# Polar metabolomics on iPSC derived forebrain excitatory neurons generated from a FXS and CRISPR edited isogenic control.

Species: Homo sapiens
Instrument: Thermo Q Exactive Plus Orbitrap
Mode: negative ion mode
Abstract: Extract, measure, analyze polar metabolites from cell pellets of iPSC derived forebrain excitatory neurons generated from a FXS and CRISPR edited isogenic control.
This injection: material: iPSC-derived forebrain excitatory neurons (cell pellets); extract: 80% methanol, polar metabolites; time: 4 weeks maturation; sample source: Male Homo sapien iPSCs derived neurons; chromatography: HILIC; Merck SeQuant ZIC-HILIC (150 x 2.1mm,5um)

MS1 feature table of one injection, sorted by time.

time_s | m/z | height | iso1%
28 | 195.052 | 5.0e4 | -
28 | 136.998 | 4.4e4 | -
28 | 160.087 | 4.0e4 | -
28 | 211.081 | 3.8e4 | -
28 | 120.043 | 3.6e4 | -
28 | 165.030 | 3.5e4 | -
28 | 220.147 | 3.1e4 | -
30 | 188.046 | 5.6e4 | -
30 | 93.028 | 5.0e4 | -
30 | 178.025 | 4.0e4 | -
31 | 166.017 | 5.8e4 | -
31 | 84.044 | 5.1e4 | -
31 | 204.052 | 4.9e4 | -
31 | 108.027 | 4.3e4 | -
33 | 99.055 | 5.7e4 | -
33 | 92.974 | 5.0e4 | -
33 | 147.075 | 4.3e4 | -
33 | 182.056 | 4.0e4 | -
33 | 126.055 | 3.9e4 | -
34 | 155.045 | 6.1e4 | -
34 | 112.003 | 5.4e4 | -
34 | 174.086 | 4.5e4 | -
34 | 85.003 | 4.5e4 | -
34 | 206.068 | 4.4e4 | -
34 | 82.048 | 4.2e4 | -
34 | 198.042 | 4.1e4 | -
34 | 77.013 | 3.7e4 | -
34 | 111.008 | 3.5e4 | -
34 | 80.010 | 3.5e4 | -
34 | 140.034 | 3.3e4 | -
36 | 115.039 | 5.0e4 | -
36 | 110.071 | 4.6e4 | -
36 | 126.066 | 3.5e4 | -
37 | 107.037 | 1.4e5 | -
39 | 109.051 | 6.1e4 | -
40 | 163.050 | 4.6e4 | -
40 | 151.025 | 3.2e4 | -
41 | 112.984 | 4.2e4 | -
41 | 94.037 | 4.0e4 | -
41 | 188.046 | 3.9e4 | -
